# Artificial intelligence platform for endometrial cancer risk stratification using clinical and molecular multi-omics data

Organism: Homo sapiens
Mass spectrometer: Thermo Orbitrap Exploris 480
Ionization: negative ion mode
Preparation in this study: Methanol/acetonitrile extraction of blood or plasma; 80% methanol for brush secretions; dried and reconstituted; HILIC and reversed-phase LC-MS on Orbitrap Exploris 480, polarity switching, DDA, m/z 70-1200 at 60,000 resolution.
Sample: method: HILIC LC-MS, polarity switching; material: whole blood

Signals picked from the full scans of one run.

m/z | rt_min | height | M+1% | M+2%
1053.662 | 3.64 | 4.6e6 | 70 | 46
1081.690 | 3.64 | 1.7e6 | 67 | -
530.324 | 3.65 | 8.7e6 | 36 | -
436.283 | 3.65 | 7.7e6 | 25 | -
466.294 | 3.65 | 3.5e6 | - | -
532.340 | 3.65 | 1.9e6 | 43 | -
606.376 | 3.65 | 1.5e6 | - | -
859.530 | 3.65 | 1.2e6 | - | -
861.547 | 3.65 | 1.1e6 | - | -
516.286 | 3.65 | 9.9e5 | - | -
1023.637 | 3.65 | 6.3e5 | - | -
494.325 | 3.66 | 7.5e6 | - | -
604.361 | 3.66 | 6.2e6 | 33 | -
285.207 | 3.66 | 3.8e6 | - | -
283.191 | 3.66 | 2.7e6 | - | -
544.317 | 3.66 | 2.7e6 | - | -
1079.670 | 3.66 | 2.0e6 | 64 | -
600.330 | 3.66 | 1.5e6 | - | -
523.304 | 3.66 | 1.2e6 | - | -
133.051 | 3.66 | 1.2e6 | - | -
833.518 | 3.66 | 1.1e6 | - | -
142.066 | 3.66 | 1.0e6 | - | -
762.456 | 3.66 | 7.4e5 | - | -
1001.654 | 3.66 | 6.8e5 | - | -
516.323 | 3.66 | 6.2e5 | - | -
366.129 | 3.66 | 5.8e5 | - | -
269.151 | 3.67 | 8.7e6 | 15 | -
568.362 | 3.67 | 5.4e6 | 27 | -
229.156 | 3.67 | 2.3e6 | - | -
1077.713 | 3.67 | 1.9e6 | 68 | -
999.640 | 3.67 | 1.5e6 | - | -
519.272 | 3.67 | 1.3e6 | - | -
138.056 | 3.67 | 8.0e5 | - | -
608.356 | 3.67 | 6.1e5 | - | -
312.823 | 3.67 | 4.8e5 | - | -
224.069 | 3.68 | 5.9e6 | 11 | -
564.331 | 3.68 | 2.1e6 | - | -
566.346 | 3.68 | 1.6e6 | - | -
1097.679 | 3.68 | 1.5e6 | - | -
1099.691 | 3.68 | 1.2e6 | - | -
492.309 | 3.68 | 1.1e6 | - | -
435.252 | 3.69 | 1.3e6 | - | -
391.225 | 3.69 | 9.6e5 | - | -
245.139 | 3.69 | 7.3e5 | - | -
1073.680 | 3.70 | 5.7e6 | 62 | -
526.293 | 3.70 | 5.4e6 | 35 | -
971.609 | 3.70 | 2.5e6 | - | -
537.331 | 3.70 | 2.3e6 | - | -
584.356 | 3.70 | 2.1e6 | 43 | -
570.341 | 3.70 | 1.0e6 | - | -
151.113 | 3.70 | 9.2e5 | - | -
758.423 | 3.70 | 8.2e5 | - | -
138.587 | 3.70 | 7.1e5 | - | -
636.349 | 3.70 | 6.8e5 | - | -
199.044 | 3.70 | 6.4e5 | - | -
1000.643 | 3.70 | 5.8e5 | - | -
116.632 | 3.70 | 5.3e5 | - | -
495.273 | 3.71 | 5.5e6 | 28 | -
734.424 | 3.71 | 4.5e6 | 40 | -
566.382 | 3.71 | 3.1e6 | - | -
576.330 | 3.71 | 2.5e6 | 25 | -
242.080 | 3.71 | 2.0e6 | - | -
253.217 | 3.71 | 1.9e6 | - | -
494.361 | 3.71 | 1.6e6 | - | -
498.280 | 3.71 | 1.4e6 | - | -
1025.633 | 3.72 | 8.9e6 | 61 | 54
540.330 | 3.72 | 7.9e6 | 30 | 17
409.236 | 3.72 | 2.2e6 | - | -
1019.609 | 3.72 | 2.0e6 | 68 | 27
115.040 | 3.72 | 1.8e6 | - | -
120.079 | 3.72 | 1.0e6 | - | -
167.108 | 3.72 | 7.1e5 | - | -
265.217 | 3.72 | 5.9e5 | - | -
217.062 | 3.72 | 5.1e5 | - | -
339.254 | 3.72 | 5.0e5 | - | -
492.346 | 3.73 | 5.5e6 | 27 | -
995.610 | 3.73 | 2.6e6 | 49 | 30
975.640 | 3.73 | 2.4e6 | 60 | -
101.061 | 3.73 | 9.6e5 | - | -
241.217 | 3.73 | 8.7e5 | - | -
218.093 | 3.73 | 8.6e5 | - | -
161.046 | 3.73 | 5.0e5 | - | -
86.025 | 3.73 | 4.8e5 | - | -
502.294 | 3.75 | 5.4e6 | 27 | -
497.275 | 3.75 | 4.7e6 | - | -
528.286 | 3.75 | 3.1e6 | 32 | -
973.624 | 3.75 | 1.9e6 | - | -
567.388 | 3.75 | 1.2e6 | - | -
304.236 | 3.75 | 6.5e5 | - | -
409.296 | 3.75 | 5.5e5 | - | -
355.249 | 3.75 | 5.4e5 | - | -
466.295 | 3.76 | 6.3e6 | 26 | -
540.367 | 3.76 | 6.2e6 | 34 | 8
498.260 | 3.76 | 1.7e6 | - | -
503.322 | 3.76 | 1.5e6 | - | -
329.160 | 3.76 | 1.4e6 | - | -
516.286 | 3.76 | 1.3e6 | - | -
972.613 | 3.76 | 1.2e6 | - | -
775.679 | 3.76 | 1.1e6 | - | -
477.323 | 3.76 | 7.9e5 | - | -
451.307 | 3.76 | 7.1e5 | - | -
425.364 | 3.76 | 6.9e5 | - | -
419.317 | 3.76 | 5.6e5 | - | -
549.452 | 3.76 | 5.4e5 | - | -
381.265 | 3.76 | 4.8e5 | - | -
108.020 | 3.76 | 4.7e5 | - | -
499.291 | 3.77 | 5.8e6 | - | -
516.323 | 3.77 | 2.4e6 | 30 | -
255.044 | 3.77 | 2.4e6 | - | -
349.167 | 3.77 | 1.9e6 | - | -
567.462 | 3.77 | 6.9e5 | - | -
565.447 | 3.77 | 5.5e5 | - | -
221.155 | 3.77 | 5.0e5 | - | -
625.468 | 3.77 | 4.9e5 | - | -
526.315 | 3.78 | 6.2e6 | 28 | -
130.087 | 3.78 | 2.4e6 | - | -
502.270 | 3.78 | 2.2e6 | 21 | 36
112.052 | 3.78 | 1.6e6 | - | -
227.202 | 3.78 | 1.4e6 | - | -
609.473 | 3.78 | 8.4e5 | - | -
472.292 | 3.78 | 8.4e5 | - | -
574.456 | 3.78 | 6.9e5 | - | -
464.346 | 3.78 | 5.9e5 | - | -
495.405 | 3.78 | 5.2e5 | - | -
196.073 | 3.79 | 1.3e6 | - | -
596.498 | 3.79 | 1.2e6 | - | -
187.109 | 3.79 | 1.2e6 | - | -
225.063 | 3.79 | 9.8e5 | - | -
203.083 | 3.79 | 8.5e5 | - | -
201.113 | 3.79 | 8.4e5 | - | -
484.372 | 3.79 | 8.0e5 | - | -
461.327 | 3.79 | 7.0e5 | - | -
563.432 | 3.79 | 6.6e5 | - | -
236.105 | 3.79 | 6.2e5 | - | -
518.393 | 3.79 | 5.9e5 | - | -
520.408 | 3.79 | 5.8e5 | - | -
328.162 | 3.79 | 5.7e5 | - | -
569.478 | 3.79 | 5.5e5 | - | -
501.396 | 3.79 | 5.4e5 | - | -
490.361 | 3.79 | 5.1e5 | - | -
351.254 | 3.79 | 5.0e5 | - | -
323.223 | 3.79 | 4.7e5 | - | -
479.337 | 3.80 | 2.0e6 | - | -
474.262 | 3.80 | 1.9e6 | 31 | -
534.237 | 3.80 | 1.8e6 | 25 | 25
596.304 | 3.80 | 1.2e6 | 33 | -
699.341 | 3.80 | 1.2e6 | 41 | -
523.364 | 3.80 | 1.1e6 | - | -
500.296 | 3.80 | 8.9e5 | - | -
349.669 | 3.80 | 8.1e5 | - | -
555.423 | 3.80 | 7.4e5 | 35 | -
607.458 | 3.80 | 7.0e5 | - | -
558.461 | 3.80 | 6.4e5 | - | -
425.291 | 3.80 | 5.2e5 | - | -
485.384 | 3.80 | 5.2e5 | - | -
260.104 | 3.80 | 5.2e5 | - | -
547.437 | 3.80 | 5.0e5 | - | -
451.342 | 3.80 | 4.9e5 | - | -
465.249 | 3.81 | 4.3e6 | - | -
467.374 | 3.81 | 2.2e6 | - | -
243.018 | 3.81 | 1.2e6 | - | -
450.262 | 3.81 | 9.7e5 | - | -
482.357 | 3.81 | 8.6e5 | - | -
577.484 | 3.81 | 8.4e5 | 41 | -
521.421 | 3.81 | 8.3e5 | - | -
203.050 | 3.81 | 8.2e5 | - | -
446.335 | 3.81 | 6.9e5 | - | -
143.108 | 3.81 | 6.8e5 | - | -
293.176 | 3.81 | 6.8e5 | - | -
510.235 | 3.81 | 6.7e5 | - | -
559.473 | 3.81 | 6.6e5 | - | -
552.398 | 3.81 | 6.4e5 | - | -
345.171 | 3.81 | 6.2e5 | - | -
421.332 | 3.81 | 5.9e5 | - | -
158.939 | 3.81 | 5.8e5 | - | -
527.394 | 3.81 | 5.1e5 | - | -
179.056 | 3.81 | 5.1e5 | - | -
508.372 | 3.81 | 5.0e5 | - | -
441.358 | 3.81 | 4.9e5 | - | -
279.039 | 3.81 | 4.8e5 | - | -
255.135 | 3.82 | 1.4e6 | - | -
590.450 | 3.82 | 5.5e5 | - | -
313.238 | 3.82 | 5.3e5 | - | -
165.092 | 3.82 | 5.2e5 | - | -
438.299 | 3.83 | 1.4e6 | 36 | -
484.284 | 3.83 | 1.1e6 | 27 | 35
943.638 | 3.83 | 1.1e6 | 61 | -
353.233 | 3.83 | 6.6e5 | - | -
160.040 | 3.83 | 6.3e5 | - | -
531.369 | 3.83 | 5.0e5 | - | -
158.082 | 3.84 | 1.9e6 | - | -
313.119 | 3.84 | 1.6e6 | 21 | -
522.239 | 3.84 | 9.4e5 | - | -
116.072 | 3.84 | 7.5e5 | - | -
309.101 | 3.84 | 6.3e5 | - | -
460.291 | 3.84 | 6.0e5 | - | -
897.620 | 3.84 | 5.3e5 | - | -
367.249 | 3.84 | 5.2e5 | - | -
499.363 | 3.84 | 5.0e5 | - | -
267.135 | 3.84 | 4.8e5 | - | -
